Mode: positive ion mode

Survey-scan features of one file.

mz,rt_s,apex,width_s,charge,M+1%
560.475,61,2.3e5,9,-,-
590.521,61,2.2e5,9,-,-
584.473,61,1.4e5,9,-,-
589.379,61,1.1e5,9,-,-
557.457,61,9.7e4,9,-,-
571.437,61,9.7e4,4,-,-
633.040,63,1.2e5,6,-,-
608.442,67,1.2e5,8,-,-
637.513,67,8.1e4,8,-,-
607.523,68,1.3e5,4,-,-
633.448,68,1.2e5,6,-,-
642.874,69,1.8e5,6,-,-
623.400,69,9.6e4,5,-,-
620.842,69,9.9e4,4,-,-
643.457,70,1.0e5,6,-,-
644.460,70,9.0e4,4,-,-
683.269,73,3.5e5,4,-,-
655.382,74,3.7e5,9,1,38
655.494,74,1.9e5,9,-,-
663.339,74,1.7e5,9,-,-
679.412,74,7.3e4,4,-,-
677.556,74,1.7e5,9,-,-
666.309,74,1.0e5,9,-,-
681.420,74,8.0e4,7,-,-
697.523,75,3.0e5,9,-,-
682.454,75,2.8e5,9,-,-
699.408,75,2.5e5,9,-,-
669.556,75,2.2e5,9,-,-
685.372,75,1.4e5,9,-,-
671.411,75,1.0e5,9,-,-
681.542,75,6.6e4,5,-,-
679.311,76,4.2e5,9,1,34
658.611,76,1.6e5,9,-,-
680.582,77,9.6e4,9,-,-
673.502,77,9.4e4,5,-,-
674.507,77,8.6e4,5,-,-
673.582,77,7.1e5,9,1,36
676.525,77,6.7e5,9,-,-
678.542,77,3.0e5,9,-,-
691.571,77,2.7e5,9,-,-
664.381,77,1.7e5,6,-,-
665.363,77,1.3e5,9,-,-
675.494,77,1.1e5,8,-,-
650.516,77,8.3e4,8,-,-
656.582,78,7.8e5,9,-,-
650.334,78,4.2e5,9,1,29
698.509,78,3.4e5,9,-,-
678.506,78,3.3e5,9,1,40
699.474,78,2.0e5,9,-,-
693.452,78,1.3e5,9,-,-
695.568,78,1.3e5,9,-,-
695.523,78,1.1e5,6,-,-
653.548,78,1.1e5,9,-,-
652.410,78,9.4e4,9,-,-
657.475,78,8.4e4,9,-,-
659.523,79,7.1e5,9,1,43
680.477,79,6.2e5,9,-,-
690.539,79,5.1e5,9,-,-
655.462,79,4.7e5,9,-,-
684.612,79,4.3e5,9,-,-
683.536,79,2.6e5,9,1,51
694.494,79,2.4e5,9,-,-
695.497,79,2.2e5,9,-,-
669.445,79,1.6e5,9,2,80
678.475,79,1.5e5,9,-,-
653.603,79,1.0e5,7,-,-
663.453,79,5.8e7,9,1,48
685.434,79,2.9e7,9,1,46
685.552,79,6.3e6,9,1,48
692.557,79,5.7e6,9,1,44
687.569,79,4.9e6,9,1,48
671.573,79,4.7e6,9,-,-
683.497,79,1.9e6,9,1,39
661.538,79,1.9e6,9,1,39
684.202,79,7.9e5,9,1,65
665.424,79,4.2e5,9,-,-
677.512,79,4.1e5,9,-,-
672.625,79,3.3e5,9,1,41
650.654,79,3.0e5,9,-,-
664.530,79,3.0e5,9,-,-
665.304,79,2.7e5,9,-,-
655.567,79,1.7e5,9,-,-
662.335,79,1.6e5,4,-,-
665.519,79,1.1e5,5,-,-
678.686,79,1.0e5,9,-,-
695.461,79,9.9e4,9,-,-
677.472,79,8.7e4,5,-,-
681.480,80,1.0e6,9,-,-
657.584,80,3.8e5,9,-,-
653.476,80,2.7e5,9,1,49
669.482,80,2.2e5,4,1,50
670.608,80,1.9e5,9,1,66
650.482,80,1.9e5,9,-,-
695.283,80,1.8e5,9,-,-
673.536,80,1.8e5,9,1,54
656.498,80,1.1e5,4,-,-
666.487,81,2.1e6,9,1,46
676.549,81,5.6e5,9,-,-
657.506,81,4.1e5,9,1,55
682.596,81,4.0e5,9,-,-
698.477,81,3.1e5,9,-,-
652.467,81,2.9e5,9,-,-
651.256,81,2.5e5,9,-,-
699.513,81,1.8e5,9,-,-
679.545,81,1.4e5,9,-,-
675.504,81,1.0e5,8,-,-
670.411,81,9.2e4,9,-,-
727.565,83,1.2e6,9,-,-
736.643,83,2.6e5,9,-,-
730.424,83,2.5e5,9,-,-
732.552,84,2.3e6,9,-,-
710.627,84,4.7e5,9,-,-
711.538,84,1.2e6,9,-,-
741.528,84,1.1e6,9,-,-
724.401,84,7.0e5,9,-,-
713.451,84,5.2e5,9,-,-
744.452,84,4.7e5,9,-,-
738.540,84,3.5e5,9,-,-
722.553,84,2.6e5,9,-,-
703.574,85,6.3e7,9,1,41
720.589,85,4.9e7,9,1,44
734.568,85,4.8e7,9,1,44
718.573,85,1.8e7,9,1,48
731.605,85,1.1e7,9,1,34
747.607,85,6.0e6,9,-,-
746.285,85,5.9e6,9,1,30
706.576,85,4.3e6,9,-,-
717.592,85,3.0e6,9,-,-
706.537,85,3.0e6,9,-,-
748.583,85,2.9e6,9,1,32
701.526,85,1.7e6,9,-,-
730.571,85,6.8e5,9,-,-
746.570,85,4.5e5,9,-,-
740.433,85,2.7e5,9,-,-
709.547,85,2.4e5,9,-,-
723.556,85,2.2e5,9,-,-
709.616,85,2.0e5,6,-,-
716.555,86,1.3e6,9,-,-
745.500,86,9.9e5,9,1,46
723.489,86,8.2e5,9,-,-
743.615,86,8.2e5,9,-,-
729.523,86,3.4e5,9,-,-
707.409,86,3.0e5,9,-,-
739.662,86,2.8e5,9,-,-
743.539,86,2.8e5,9,-,-
711.456,86,2.2e5,8,-,-
728.557,87,1.2e6,9,-,-
733.555,87,9.6e5,9,-,-
709.511,87,9.2e5,9,1,54
730.538,87,3.2e5,8,-,-
711.630,87,2.6e5,9,-,-
746.604,87,1.3e7,9,-,-
725.556,87,1.1e7,9,-,-
742.449,87,5.0e6,9,1,38
748.615,87,3.6e6,9,-,-
721.477,87,2.1e6,9,1,44
735.606,87,9.2e5,9,-,-
700.524,87,4.3e5,9,-,-
708.543,87,3.6e5,9,-,-
748.291,87,3.2e5,9,-,-
723.337,87,2.4e5,5,-,-
731.668,87,2.3e5,4,-,-
701.408,88,1.4e7,9,1,51
742.571,88,1.2e7,9,1,48
744.587,88,8.1e6,9,1,43
725.508,88,6.4e6,9,1,41
707.578,88,2.0e6,9,-,-
737.577,88,1.1e6,9,1,30
741.599,88,6.5e5,9,-,-
733.592,88,5.2e5,8,-,-
706.132,88,3.6e5,9,-,-
707.129,88,3.2e5,9,-,-
722.512,88,3.1e5,7,-,-
708.504,88,3.1e5,9,-,-
717.366,88,2.2e5,9,-,-
747.574,88,2.2e5,9,-,-
740.554,89,3.9e6,9,-,-
714.539,89,2.1e6,9,-,-
741.481,89,1.4e6,9,-,-
728.518,89,9.7e5,9,-,-
702.533,89,9.4e5,9,-,-
738.659,89,4.4e5,9,-,-
717.557,89,3.1e5,9,-,-
724.491,89,2.8e5,9,-,-
736.531,89,2.4e5,4,-,-
707.338,89,2.0e5,4,-,-
719.537,89,7.1e5,9,-,-
729.596,89,4.2e5,9,-,-
705.483,89,3.8e5,9,-,-
744.072,89,2.6e5,9,-,-
738.454,89,2.2e5,9,-,-
715.583,90,9.6e5,9,-,-
701.554,90,5.8e5,9,-,-
729.559,90,5.7e5,9,-,-
717.520,90,2.8e5,9,-,-
741.676,90,2.6e5,9,-,-
711.573,90,2.2e5,3,-,-
745.627,91,9.0e5,9,-,-
707.496,91,5.7e5,9,-,-
741.392,91,4.0e5,9,-,-
